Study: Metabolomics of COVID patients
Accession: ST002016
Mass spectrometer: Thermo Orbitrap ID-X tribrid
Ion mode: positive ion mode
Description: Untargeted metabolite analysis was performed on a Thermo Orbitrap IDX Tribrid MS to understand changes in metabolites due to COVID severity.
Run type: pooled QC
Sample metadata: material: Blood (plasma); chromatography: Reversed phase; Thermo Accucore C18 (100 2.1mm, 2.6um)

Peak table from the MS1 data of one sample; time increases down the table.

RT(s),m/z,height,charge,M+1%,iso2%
385,313.1329,2.1e5,-,-,-
386,235.1034,3.1e5,-,-,-
386,319.1727,1.7e5,-,-,-
386,153.0546,4.1e5,-,-,-
386,332.2070,2.6e5,-,-,-
386,235.1048,2.6e5,-,-,-
387,416.2854,1.9e5,-,-,-
388,293.0888,1.1e6,-,-,-
388,198.1277,6.1e5,1,19,-
388,205.0909,6.8e5,2,21,-
389,293.1072,1.1e6,-,-,-
389,409.1834,5.0e5,-,-,-
390,284.1857,4.6e5,-,-,-
390,333.1521,3.5e5,-,-,-
390,251.1026,1.7e5,-,-,-
390,173.5355,2.1e5,-,-,-
391,444.2227,4.1e5,-,-,-
391,423.1625,2.1e5,-,-,-
391,293.1161,2.4e5,-,-,-
392,385.2067,1.4e6,1,20,-
392,212.0805,4.2e5,-,-,-
393,266.1023,1.7e5,-,-,-
393,289.1625,1.6e5,-,-,-
394,293.1077,1.1e6,-,-,-
394,217.1210,1.8e5,-,-,-
394,638.0998,1.7e5,-,-,-
394,279.1705,2.7e5,-,-,-
394,293.1205,2.0e5,-,-,-
394,235.1074,1.9e5,-,-,-
395,149.0233,6.4e5,-,-,-
396,256.0151,1.2e6,1,11,67
396,235.0853,6.8e5,-,-,-
397,272.1857,3.4e5,-,-,-
397,302.1963,2.1e5,-,-,-
397,177.0894,2.0e5,-,-,-
397,260.0091,1.7e5,-,-,-
397,231.0877,7.9e5,1,15,-
397,245.1496,5.8e5,-,-,-
397,175.5330,1.6e5,-,-,-
398,182.0812,1.5e5,-,-,-
399,235.0973,1.3e6,-,-,-
399,160.0604,1.9e6,-,-,-
399,530.7880,5.2e5,2,51,-
400,293.0885,1.2e6,-,-,-
400,235.0854,7.1e5,-,-,-
400,332.2069,2.1e5,-,-,-
400,189.1022,1.9e5,-,-,-
400,613.2675,3.4e5,1,30,-
400,477.1690,2.5e5,-,-,-
400,415.2538,2.1e5,-,-,-
401,70.9807,4.6e5,-,-,-
401,608.3123,2.6e5,-,-,-
401,95.0857,2.5e5,-,-,-
401,354.1943,1.6e5,-,-,-
401,235.0818,1.8e5,-,-,-
402,241.1546,1.9e5,-,-,-
402,171.0666,3.3e5,-,-,-
402,166.5278,2.3e5,-,-,-
403,121.0285,1.2e6,-,-,-
403,256.1099,1.1e6,1,15,25
403,441.1819,2.2e5,-,-,-
403,218.0425,2.1e5,-,-,-
403,437.1420,1.8e5,-,-,-
404,196.0604,1.4e6,-,-,-
404,293.0889,1.1e6,-,-,-
404,235.0855,8.0e5,-,-,-
404,240.0964,1.5e5,-,-,-
404,399.1859,8.3e5,1,13,-
404,250.1801,4.4e5,-,-,-
404,238.0995,4.4e5,-,-,-
404,111.1170,2.7e5,-,-,-
405,219.0701,3.2e5,-,-,-
405,166.0863,2.0e5,-,-,-
405,280.0130,1.5e5,-,-,-
406,262.1107,2.3e5,-,-,-
406,549.7882,1.8e5,-,-,-
406,111.0555,1.6e5,-,-,-
407,293.1078,1.1e6,-,-,-
407,211.1442,3.5e5,-,-,-
407,315.0676,2.0e5,-,-,-
409,293.0888,1.1e6,-,-,-
409,275.2120,7.4e5,1,17,-
409,192.1059,1.5e5,-,-,-
409,249.0758,2.2e5,-,-,-
409,369.0492,1.8e5,-,-,-
409,444.2225,1.5e5,-,-,-
410,177.0901,2.3e5,-,-,-
410,293.0901,1.0e6,-,-,-
410,307.0790,2.0e5,-,-,-
411,347.1237,2.1e5,-,-,-
411,409.1160,1.7e5,-,-,-
412,119.0856,3.4e5,-,-,-
412,217.1071,2.4e5,-,-,-
414,160.0605,1.9e6,-,-,-
415,235.0854,8.5e5,-,-,-
415,100.0759,5.8e5,-,-,-
415,227.1040,5.3e5,2,26,-
415,156.1383,3.6e5,-,-,-
416,218.0853,1.8e5,-,-,-
416,301.1370,3.4e5,-,-,-
